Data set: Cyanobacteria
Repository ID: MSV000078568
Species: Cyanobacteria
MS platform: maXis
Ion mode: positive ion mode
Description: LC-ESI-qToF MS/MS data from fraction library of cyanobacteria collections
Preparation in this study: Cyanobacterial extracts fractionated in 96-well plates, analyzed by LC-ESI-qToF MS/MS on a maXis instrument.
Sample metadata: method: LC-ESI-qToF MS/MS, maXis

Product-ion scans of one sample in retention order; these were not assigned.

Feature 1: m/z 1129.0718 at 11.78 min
**dominant** 466.534, 467.539
**intermediate** 158.965, 226.952, 362.920, 430.912, 437.314, 468.542, 498.907, 680.143, 686.436
**minor** 294.929, 298.980, 329.239, 336.923, 369.077, 441.389, 549.494, 685.191, 685.436, 696.367, 799.827

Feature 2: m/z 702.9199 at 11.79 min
**dominant** 226.952, 430.916, 498.902, 701.407
**intermediate** 158.964, 227.949, 241.891, 294.937, 362.927, 363.929, 432.916, 439.202, 495.273, 551.331, 566.896, 567.883, 607.385, 634.879, 663.454, 699.490, 700.395, 701.333

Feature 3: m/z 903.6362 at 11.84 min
**dominant** 226.951, 537.253, 538.258, 539.258, 565.246, 566.254, 607.258, 625.268, 626.268
**intermediate** 294.940, 362.924, 430.910, 498.904, 503.241, 504.249, 581.269, 608.260, 624.253, 634.877, 702.870, 800.555, 885.553

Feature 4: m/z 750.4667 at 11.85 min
**dominant** 685.435, 686.434, 709.381, 710.386, 711.376
**intermediate** 158.961, 174.937, 184.102, 226.954, 253.104, 343.154, 362.925, 369.200, 380.068, 416.265, 430.917, 434.879, 464.518, 604.996, 712.373, 746.846, 747.847

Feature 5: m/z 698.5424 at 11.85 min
**dominant** 158.963, 226.952, 362.921, 430.914, 566.893
**intermediate** 207.104, 294.947, 311.293, 355.129, 362.384, 434.942, 498.890, 498.916, 563.170, 633.009, 634.869, 649.491, 660.981, 665.425, 669.959, 695.515, 696.514

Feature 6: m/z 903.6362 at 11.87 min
**dominant** 226.951, 537.250, 538.257, 539.259, 565.246, 607.252, 625.269, 626.273
**intermediate** 158.963, 294.936, 362.927, 430.914, 521.256, 566.252, 581.280, 606.238, 608.258, 634.877, 702.861, 770.860, 885.555, 886.544

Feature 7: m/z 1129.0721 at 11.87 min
**dominant** 466.533, 467.535
**intermediate** 137.107, 158.962, 175.870, 226.950, 320.236, 362.925, 364.930, 379.917, 409.111, 430.919, 468.542, 479.179, 498.925, 501.031, 566.882, 635.891, 643.324, 680.964, 796.311, 872.465

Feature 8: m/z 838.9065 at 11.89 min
**dominant** 226.951, 430.913, 566.890, 702.866
**intermediate** 158.964, 224.847, 293.210, 362.924, 424.035, 429.394, 498.900, 499.901, 505.319, 558.518, 567.893, 633.114, 634.879, 685.414, 703.857, 704.864, 770.729, 770.856

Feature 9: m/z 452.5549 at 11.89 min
**dominant** 86.974, 158.958, 174.075, 182.037, 216.919, 226.956, 231.066, 259.019, 272.972, 317.096, 372.157, 374.702, 385.176, 394.208, 439.372, 450.245, 450.335

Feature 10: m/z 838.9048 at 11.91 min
**dominant** 226.951, 430.916, 498.899, 566.889, 702.859
**intermediate** 147.976, 158.965, 204.797, 212.749, 230.981, 242.925, 294.940, 362.926, 431.918, 432.914, 469.342, 499.900, 508.864, 634.873, 683.436, 704.871, 770.853

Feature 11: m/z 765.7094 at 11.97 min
**dominant** 226.952
**intermediate** 113.900, 158.024, 158.962, 221.104, 227.953, 258.891, 289.901, 362.926, 364.921, 401.954, 430.914, 455.356, 481.512, 494.559, 498.900, 507.142, 566.903, 634.881, 655.651, 728.996, 763.549

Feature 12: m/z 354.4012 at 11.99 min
**dominant** 112.112, 158.958, 174.114, 216.916, 217.107, 218.061, 222.120, 285.100, 289.139, 295.149, 338.342, 340.362, 352.292, 352.374

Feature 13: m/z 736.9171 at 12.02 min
**dominant** 158.963, 226.951, 430.913
**intermediate** 122.099, 196.000, 266.976, 294.943, 306.168, 312.302, 362.925, 403.123, 436.486, 436.773, 477.541, 479.295, 498.901, 500.909, 522.589, 537.917, 566.889, 634.877, 733.552

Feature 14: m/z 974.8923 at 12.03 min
**dominant** 226.950, 362.924, 430.916, 838.842
**intermediate** 88.933, 158.964, 160.968, 227.952, 251.930, 306.182, 363.929, 431.919, 466.534, 467.536, 494.563, 498.897, 566.880, 634.880, 702.859, 770.849, 772.836, 924.998

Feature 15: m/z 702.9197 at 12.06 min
**dominant** 226.950, 430.913
**intermediate** 158.963, 185.135, 227.952, 294.937, 345.169, 354.896, 362.927, 412.918, 421.894, 432.917, 446.298, 466.534, 495.341, 498.900, 566.886, 598.883, 634.889, 698.997, 699.498, 701.409

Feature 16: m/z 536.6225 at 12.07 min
**dominant** 158.965, 200.948, 226.951, 227.955, 241.096, 281.052, 282.054, 284.294, 285.329, 300.056, 322.351, 359.043, 415.037, 433.258, 473.004, 483.539, 492.542, 503.117, 504.307, 532.853, 533.354, 534.564

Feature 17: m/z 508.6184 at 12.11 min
**dominant** 256.262, 256.293, 270.318, 284.298, 371.160, 506.528
**intermediate** 90.977, 158.968, 175.954, 226.947, 242.284, 242.929, 285.293, 298.319, 312.327, 317.847, 407.232, 408.410, 437.181, 469.376, 475.335, 506.561

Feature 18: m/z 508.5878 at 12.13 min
**dominant** 256.263, 257.262, 284.297, 340.362, 372.161, 506.567
**intermediate** 135.001, 158.966, 240.232, 270.323, 285.292, 285.339, 302.936, 310.203, 326.354, 354.379, 362.926, 371.172, 407.358, 442.291, 505.298, 505.584

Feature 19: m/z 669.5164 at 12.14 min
**dominant** 226.952
**intermediate** 123.086, 160.966, 163.117, 227.953, 303.210, 362.922, 426.160, 430.914, 431.930, 437.306, 466.944, 497.283, 498.899, 530.537, 531.830, 566.891, 629.369, 630.371, 666.107, 666.710, 667.499

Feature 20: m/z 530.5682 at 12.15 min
**dominant** 226.952, 362.928
**intermediate** 90.981, 158.965, 177.221, 227.957, 240.773, 259.920, 266.285, 272.211, 280.283, 301.176, 307.323, 432.907, 440.249, 475.080, 482.312, 495.315, 496.840, 528.362, 528.505, 528.557

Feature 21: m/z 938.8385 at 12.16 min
**dominant** 226.952
**intermediate** 66.903, 104.953, 158.965, 200.951, 228.957, 233.818, 294.942, 362.925, 364.938, 430.910, 431.908, 495.581, 566.884, 581.392, 644.142, 702.875, 770.854, 798.768, 848.993, 870.933, 934.594

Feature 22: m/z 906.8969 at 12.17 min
**dominant** 226.951, 430.915, 498.899, 634.880, 702.867, 770.857, 904.567
**intermediate** 158.963, 294.938, 362.928, 504.241, 535.965, 537.254, 537.311, 538.256, 565.233, 566.245, 566.889, 838.847, 872.601, 886.531, 903.565

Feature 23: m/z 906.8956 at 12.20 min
**dominant** 226.952
**intermediate** 158.969, 227.951, 228.994, 294.940, 336.930, 362.925, 363.928, 430.917, 465.220, 498.896, 537.254, 538.253, 565.249, 566.890, 625.268, 634.876, 702.865, 770.847, 838.840, 903.561, 904.570

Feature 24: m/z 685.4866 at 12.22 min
**dominant** 158.964, 226.955, 228.956, 232.917, 242.925, 265.956, 283.265, 321.129, 329.235, 362.933, 430.904, 466.565, 469.924, 472.334, 474.386, 520.129, 533.331, 556.700, 569.311, 587.423, 681.592, 683.430

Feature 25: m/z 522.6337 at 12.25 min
**dominant** 226.952, 270.320, 320.868, 520.320, 520.581
**intermediate** 184.897, 207.963, 209.164, 245.123, 261.915, 269.301, 379.269, 384.351, 388.847, 454.927, 455.161, 466.537, 467.947, 475.761, 489.306, 505.947, 520.353

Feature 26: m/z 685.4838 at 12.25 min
**dominant** 129.987, 158.964, 190.083, 219.176, 220.184, 226.951, 296.905, 307.119, 312.288, 379.075, 381.364, 389.808, 419.144, 430.922, 446.887, 449.334, 497.385, 566.907, 619.466, 619.545, 681.432, 683.717

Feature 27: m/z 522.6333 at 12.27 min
**dominant** 270.315, 520.580
**intermediate** 148.001, 216.921, 226.947, 266.109, 270.191, 281.129, 301.203, 305.184, 388.846, 389.156, 430.909, 434.183, 473.845, 488.875, 497.923, 517.718, 519.560, 520.326, 520.824, 520.925

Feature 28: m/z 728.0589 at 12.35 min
**dominant** 685.436, 686.436
**intermediate** 226.950, 362.923, 685.532, 687.438, 688.449
**minor** 135.001, 146.120, 158.961, 276.948, 303.227, 320.854, 430.911, 439.148, 466.549, 546.886, 558.854, 661.843, 680.654, 702.878, 704.466

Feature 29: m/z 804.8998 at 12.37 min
**dominant** 146.118, 226.952, 430.910, 634.867
**intermediate** 87.864, 158.966, 270.974, 294.939, 309.296, 362.930, 430.802, 432.940, 492.309, 492.543, 508.133, 514.888, 566.885, 667.799, 704.854, 748.604, 801.721, 802.679

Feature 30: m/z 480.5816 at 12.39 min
**dominant** 158.965, 226.949, 228.225, 243.938, 256.260, 343.124, 354.189, 371.168, 442.285, 451.332, 477.495, 477.582, 478.296, 478.534

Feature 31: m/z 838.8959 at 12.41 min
**dominant** 226.952, 566.885, 634.875, 702.861
**intermediate** 158.962, 174.944, 294.939, 352.892, 362.926, 430.911, 498.902, 498.969, 499.907, 504.860, 568.897, 703.868, 770.852
**minor** 107.968, 227.946, 229.053, 583.875, 762.831

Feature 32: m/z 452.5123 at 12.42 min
**dominant** 158.960, 190.978, 228.229, 229.233, 256.270, 257.264
**intermediate** 157.086, 167.143, 180.986, 191.180, 200.202, 201.199, 243.257, 259.035, 261.024, 267.139, 284.290, 307.144, 319.186, 385.161, 450.237, 450.297

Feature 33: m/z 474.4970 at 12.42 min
**dominant** 113.095, 135.003, 200.953, 211.016, 226.949, 269.969, 329.908, 338.057, 405.172, 443.688, 449.322, 471.436, 472.325, 472.422, 472.479
**intermediate** 336.923, 471.323

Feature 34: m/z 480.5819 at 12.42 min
**dominant** 158.965, 228.225, 242.279, 242.916, 268.295, 271.279, 304.732, 338.371, 343.216, 357.025, 362.926, 394.019, 421.200, 424.449, 437.003, 440.278, 477.234, 477.465, 478.321, 478.533

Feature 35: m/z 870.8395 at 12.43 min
**dominant** 226.951
**intermediate** 146.117, 227.949, 296.285, 362.924, 363.926, 365.204, 379.913, 430.913, 498.898, 556.650, 566.888, 586.451, 634.868, 735.930, 740.341, 770.849, 830.267, 833.256, 838.863, 867.580, 867.732

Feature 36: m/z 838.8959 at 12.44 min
**dominant** 226.950, 566.887, 702.862
**intermediate** 158.966, 228.956, 294.941, 328.323, 329.240, 362.927, 363.928, 430.914, 451.933, 498.905, 567.890, 569.883, 634.875, 635.895, 768.371, 770.848
**minor** 161.019, 437.199, 738.464

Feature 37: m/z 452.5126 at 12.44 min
**dominant** 86.960, 158.959, 180.986, 200.212, 226.952, 228.233, 229.945, 252.877, 256.257, 259.032, 260.032, 269.264, 270.277, 290.190, 322.984, 385.179, 407.174, 449.272, 450.191, 450.242
**intermediate** 92.004, 257.264

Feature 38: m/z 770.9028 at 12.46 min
**dominant** 226.951, 362.929, 430.914, 498.903
**intermediate** 147.115, 158.963, 161.016, 225.923, 233.170, 294.941, 363.926, 388.177, 417.012, 431.921, 473.079, 498.697, 500.914, 507.176, 566.888, 634.875, 702.875, 707.092

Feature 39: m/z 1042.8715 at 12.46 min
**dominant** 226.951, 362.925, 430.914
**intermediate** 146.115, 158.964, 227.953, 294.940, 338.812, 477.344, 545.256, 558.860, 566.888, 583.883, 702.862, 770.851, 772.852, 838.911, 906.825, 907.837, 938.936, 940.827, 941.321

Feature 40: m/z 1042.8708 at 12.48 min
**dominant** 226.951, 294.939, 362.924, 430.919, 770.848
**intermediate** 147.081, 158.962, 200.945, 207.098, 242.923, 418.982, 431.923, 432.911, 498.896, 537.583, 634.882, 702.855, 838.830, 844.948, 868.436, 872.845, 906.826

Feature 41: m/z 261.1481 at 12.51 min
**dominant** 261.150
**intermediate** 188.993, 204.793, 218.970, 257.307, 259.126, 259.239
